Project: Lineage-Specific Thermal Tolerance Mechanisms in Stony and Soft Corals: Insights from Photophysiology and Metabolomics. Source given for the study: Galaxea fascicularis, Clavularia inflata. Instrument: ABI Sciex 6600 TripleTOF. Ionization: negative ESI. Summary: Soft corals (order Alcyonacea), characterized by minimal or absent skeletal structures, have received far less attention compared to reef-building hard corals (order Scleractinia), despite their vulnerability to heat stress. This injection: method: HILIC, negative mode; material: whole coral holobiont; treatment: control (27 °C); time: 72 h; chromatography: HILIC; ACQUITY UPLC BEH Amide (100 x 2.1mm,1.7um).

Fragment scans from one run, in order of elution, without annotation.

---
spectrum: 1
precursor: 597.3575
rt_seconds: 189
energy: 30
msms:
- [229.163, 1.3]
- [357.213, 0.6]
- [491.339, 3.3]
- [508.349, 2.0]
- [523.392, 5.4]
- [540.321, 2.7]
- [540.343, 17.1]
- [567.355, 18.9]
- [570.342, 26.5]
- [570.394, 1.4]
- [597.354, 100.0]

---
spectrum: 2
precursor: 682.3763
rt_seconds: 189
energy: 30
msms:
- [201.024, 100.0]
- [548.319, 11.9]

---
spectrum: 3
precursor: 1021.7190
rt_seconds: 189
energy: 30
msms:
- [466.327, 30.1]
- [540.367, 100.0]
- [947.688, 2.2]

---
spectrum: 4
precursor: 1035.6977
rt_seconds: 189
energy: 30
msms:
- [466.325, 16.3]
- [480.301, 30.5]
- [540.366, 61.4]
- [554.344, 100.0]
- [961.665, 7.8]
- [1035.710, 8.0]

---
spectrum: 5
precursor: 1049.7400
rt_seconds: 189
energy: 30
msms:
- [466.326, 20.2]
- [480.307, 13.4]
- [494.358, 27.7]
- [540.366, 88.1]
- [541.363, 2.6]
- [554.344, 31.2]
- [568.397, 100.0]
- [975.627, 3.4]
- [975.677, 2.7]
- [975.740, 2.2]
- [1049.753, 10.5]

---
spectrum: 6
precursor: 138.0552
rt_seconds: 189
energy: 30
msms:
- [108.024, 100.0]

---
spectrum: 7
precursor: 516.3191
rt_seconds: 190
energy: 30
msms:
- [466.329, 100.0]

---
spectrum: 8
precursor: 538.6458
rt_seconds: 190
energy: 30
msms:
- [240.137, 2.8]
- [283.270, 4.6]
- [375.220, 6.2]
- [464.310, 100.0]
- [465.325, 7.8]
- [466.324, 13.7]
- [480.302, 5.0]
- [481.297, 3.0]

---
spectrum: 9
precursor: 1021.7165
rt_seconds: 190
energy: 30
msms:
- [466.328, 35.9]
- [540.363, 100.0]
- [947.670, 3.3]
- [1021.719, 2.6]

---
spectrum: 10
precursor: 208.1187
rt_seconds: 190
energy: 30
msms:
- [42.002, 100.0]

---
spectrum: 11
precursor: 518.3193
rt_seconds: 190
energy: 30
msms:
- [466.332, 100.0]
- [468.333, 7.2]

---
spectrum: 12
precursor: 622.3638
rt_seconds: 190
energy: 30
msms:
- [59.015, 6.7]
- [141.016, 100.0]
- [278.029, 2.0]
- [466.333, 6.3]
- [502.281, 4.1]
- [503.249, 2.2]
- [503.266, 3.0]
- [503.298, 2.7]
- [548.319, 24.5]
- [548.338, 5.6]
- [562.267, 2.6]
- [562.296, 33.1]
- [622.373, 7.2]

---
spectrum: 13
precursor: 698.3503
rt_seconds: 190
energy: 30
msms:
- [217.003, 100.0]

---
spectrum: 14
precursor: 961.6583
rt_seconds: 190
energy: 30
msms:
- [466.332, 2.8]
- [479.302, 2.3]
- [480.305, 100.0]
- [961.658, 20.9]

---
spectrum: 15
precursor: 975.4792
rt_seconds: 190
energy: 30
msms:
- [466.329, 1.9]
- [480.297, 1.2]
- [480.316, 2.0]
- [494.370, 0.8]
- [881.455, 0.9]
- [881.488, 1.3]
- [903.487, 0.5]
- [921.462, 1.4]
- [921.508, 2.3]
- [939.495, 0.9]
- [975.487, 100.0]

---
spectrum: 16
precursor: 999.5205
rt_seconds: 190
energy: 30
msms:
- [466.330, 2.6]
- [517.324, 2.2]
- [518.315, 5.2]
- [615.287, 2.7]
- [881.462, 25.1]
- [881.531, 2.9]
- [903.491, 5.3]
- [921.464, 5.3]
- [921.501, 51.7]
- [939.513, 100.0]
- [975.461, 3.7]
- [975.497, 5.1]

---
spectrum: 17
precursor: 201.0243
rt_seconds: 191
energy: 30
msms:
- [59.015, 100.0]
- [157.039, 2.2]

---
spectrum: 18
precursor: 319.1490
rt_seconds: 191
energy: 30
msms:
- [41.016, 18.4]
- [41.999, 100.0]
- [52.021, 17.1]
- [58.040, 3.9]
- [112.087, 47.5]
- [155.090, 15.8]
- [176.968, 4.5]
- [193.094, 9.4]
- [208.122, 28.1]
- [246.051, 10.6]

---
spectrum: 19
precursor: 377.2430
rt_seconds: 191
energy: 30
msms:
- [59.015, 2.1]
- [61.991, 4.2]
- [78.958, 4.5]
- [377.243, 100.0]

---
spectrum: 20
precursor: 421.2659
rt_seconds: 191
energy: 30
msms:
- [367.150, 4.3]
- [377.243, 100.0]
- [377.273, 2.9]
- [421.271, 37.3]

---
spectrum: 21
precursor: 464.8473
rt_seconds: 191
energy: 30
msms:
- [78.958, 30.6]
- [96.970, 7.3]
- [140.011, 79.4]
- [196.035, 31.3]
- [267.266, 12.2]
- [385.241, 84.1]
- [399.266, 20.5]
- [403.251, 13.1]
- [403.266, 100.0]
- [404.256, 45.0]
- [404.275, 7.5]
- [429.271, 40.6]

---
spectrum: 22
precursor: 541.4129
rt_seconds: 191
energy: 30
msms:
- [466.329, 11.0]
- [467.332, 100.0]

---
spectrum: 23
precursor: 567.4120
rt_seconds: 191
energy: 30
msms:
- [466.332, 27.2]
- [467.336, 100.0]
- [492.339, 6.6]
- [492.357, 2.4]
- [493.342, 61.3]
- [540.317, 4.1]

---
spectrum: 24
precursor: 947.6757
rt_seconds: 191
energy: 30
msms:
- [466.328, 100.0]
- [947.683, 32.1]

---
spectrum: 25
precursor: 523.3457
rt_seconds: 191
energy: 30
msms:
- [42.000, 8.5]
- [148.001, 3.5]
- [156.063, 2.4]
- [452.311, 5.4]
- [466.325, 100.0]
- [466.365, 2.7]
- [496.270, 13.5]
- [496.362, 5.7]

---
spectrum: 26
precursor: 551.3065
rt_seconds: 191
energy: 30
msms:
- [61.989, 7.8]
- [466.322, 100.0]
- [515.278, 11.2]
- [551.301, 63.8]

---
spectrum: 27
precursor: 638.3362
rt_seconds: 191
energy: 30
msms:
- [59.014, 6.3]
- [130.054, 3.3]
- [144.054, 2.3]
- [156.071, 2.4]
- [156.991, 21.1]
- [157.061, 15.1]
- [157.123, 4.4]
- [178.937, 4.2]
- [194.932, 4.4]
- [208.948, 8.3]
- [220.954, 9.4]
- [236.945, 10.3]
- [312.021, 6.7]
- [345.230, 8.8]
- [346.096, 5.9]
- [466.331, 100.0]
- [480.348, 7.0]
- [493.226, 38.7]
- [507.240, 15.7]
- [507.259, 4.3]
- [512.219, 5.7]
- [519.241, 45.6]
- [519.292, 4.3]
- [540.373, 11.8]
- [553.258, 3.0]
- [564.294, 3.0]
- [564.318, 10.6]
- [564.345, 12.1]
- [567.319, 6.0]
- [578.262, 13.7]
- [578.281, 43.8]
- [594.324, 4.6]
- [611.357, 12.5]
- [611.370, 6.3]
- [611.382, 4.7]
- [638.329, 25.7]

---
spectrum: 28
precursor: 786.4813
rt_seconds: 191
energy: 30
msms:
- [464.304, 3.4]
- [466.327, 100.0]
- [466.365, 2.4]
- [750.398, 3.1]
- [750.534, 2.5]
- [786.473, 3.8]

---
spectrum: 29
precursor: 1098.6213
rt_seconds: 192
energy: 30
msms:
- [157.057, 3.3]
- [466.330, 79.2]
- [617.243, 2.1]
- [1038.492, 5.9]
- [1098.632, 100.0]

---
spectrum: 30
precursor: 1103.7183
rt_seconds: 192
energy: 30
msms:
- [59.017, 3.6]
- [141.014, 35.4]
- [395.248, 3.6]
- [466.322, 7.8]
- [491.266, 4.0]
- [503.243, 2.4]
- [503.270, 5.7]
- [540.364, 7.5]
- [548.305, 17.3]
- [548.335, 11.0]
- [548.363, 2.5]
- [562.295, 2.6]
- [622.302, 4.9]
- [622.363, 67.5]
- [622.420, 2.7]
- [898.573, 5.4]
- [910.604, 8.2]
- [912.596, 2.2]
- [924.579, 8.8]
- [958.624, 2.2]
- [969.696, 7.9]
- [972.611, 6.8]
- [984.606, 8.5]
- [984.633, 7.9]
- [1043.690, 100.0]
- [1043.734, 11.7]
- [1043.763, 2.3]
